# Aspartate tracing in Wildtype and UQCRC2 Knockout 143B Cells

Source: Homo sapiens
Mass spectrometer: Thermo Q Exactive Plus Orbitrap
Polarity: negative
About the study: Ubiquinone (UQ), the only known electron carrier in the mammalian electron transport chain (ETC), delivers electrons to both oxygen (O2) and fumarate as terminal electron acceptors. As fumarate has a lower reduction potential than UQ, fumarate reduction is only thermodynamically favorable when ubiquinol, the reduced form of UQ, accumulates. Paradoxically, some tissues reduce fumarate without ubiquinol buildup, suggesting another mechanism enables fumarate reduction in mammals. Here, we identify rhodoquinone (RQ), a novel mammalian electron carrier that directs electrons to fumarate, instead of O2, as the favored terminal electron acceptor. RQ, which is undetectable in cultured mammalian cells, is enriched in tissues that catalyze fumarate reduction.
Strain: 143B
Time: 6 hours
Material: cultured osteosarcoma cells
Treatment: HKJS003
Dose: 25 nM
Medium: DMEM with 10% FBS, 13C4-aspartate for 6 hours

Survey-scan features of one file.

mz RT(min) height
109.039 14.35 5.8e5
145.051 14.35 3.4e5
148.050 14.35 3.3e5
122.035 14.35 2.9e5
91.029 14.35 2.7e5
143.106 14.37 1.2e6
121.028 14.37 9.2e5
78.957 14.37 4.0e5
143.070 14.37 3.1e5
166.053 14.40 8.9e5
129.054 14.40 3.2e5
89.023 14.42 3.8e5
143.106 14.44 1.2e6
94.979 14.44 1.0e6
101.059 14.47 3.0e5
129.054 14.47 2.9e5
107.035 14.52 7.0e5
145.051 14.52 3.5e5
130.086 14.54 6.3e5
91.021 14.57 2.8e5
121.028 14.62 8.0e5
89.023 14.64 3.5e5
136.890 14.64 2.8e5
128.034 14.66 5.3e5
121.039 14.71 3.2e5
121.028 14.76 7.9e5
106.040 14.79 8.4e5
128.034 14.79 5.7e5
121.039 14.79 3.5e5
78.958 14.79 3.4e5
91.021 14.79 2.7e5
109.039 14.79 2.7e5
94.979 14.81 1.1e6
89.023 14.83 3.5e5
143.070 14.83 2.9e5
78.957 14.91 3.3e5
123.044 14.93 9.0e5
130.086 14.93 5.3e5
117.927 15.00 6.3e5
89.023 15.00 3.5e5
123.044 15.08 8.3e5
128.034 15.08 5.8e5
143.070 15.13 3.0e5
106.040 15.15 9.2e5
134.893 15.15 8.9e5
121.039 15.17 3.0e5
94.992 15.20 2.6e5
106.040 15.22 7.6e5
143.070 15.25 2.9e5
166.053 15.32 8.4e5
109.039 15.35 3.3e5
130.086 15.37 5.0e5
143.106 15.39 1.1e6
121.028 15.39 8.6e5
128.034 15.39 5.5e5
121.039 15.39 3.5e5
143.070 15.39 3.0e5
94.979 15.42 1.1e6
78.958 15.42 3.3e5
115.075 15.44 1.6e6
89.023 15.44 3.6e5
123.044 15.47 9.5e5
143.070 15.47 3.4e5
129.054 15.47 3.0e5
94.992 15.47 2.5e5
128.034 15.49 5.6e5
78.957 15.52 3.0e5
89.023 15.54 3.5e5
121.039 15.56 2.9e5
143.106 15.59 1.2e6
91.021 15.59 2.8e5
107.035 15.64 3.1e5
109.039 15.64 2.7e5
121.039 15.69 3.4e5
101.059 15.69 2.8e5
94.979 15.83 1.1e6
129.091 15.86 1.7e6
115.075 15.86 1.7e6
106.040 15.86 1.2e6
89.023 15.86 3.8e5
107.035 15.86 3.6e5
78.957 15.86 2.7e5
121.028 15.90 9.0e5
128.034 15.90 5.5e5
101.059 15.90 3.1e5
91.021 15.90 3.0e5
94.992 15.90 2.9e5
91.021 16.07 2.9e5
78.957 16.07 2.8e5
106.040 16.20 9.9e5
121.039 16.20 3.6e5
123.044 16.22 9.1e5
129.054 16.22 2.7e5
128.034 16.27 5.5e5
94.992 16.27 3.3e5
106.040 16.29 1.5e6
107.035 16.29 5.5e5
130.086 16.29 4.4e5
132.055 16.29 3.2e5
101.059 16.29 2.9e5
83.024 16.29 2.9e5
123.044 16.32 8.6e5
121.028 16.32 7.7e5
143.070 16.32 3.0e5
128.034 16.34 5.0e5
166.053 16.42 8.1e5
128.034 16.42 4.4e5
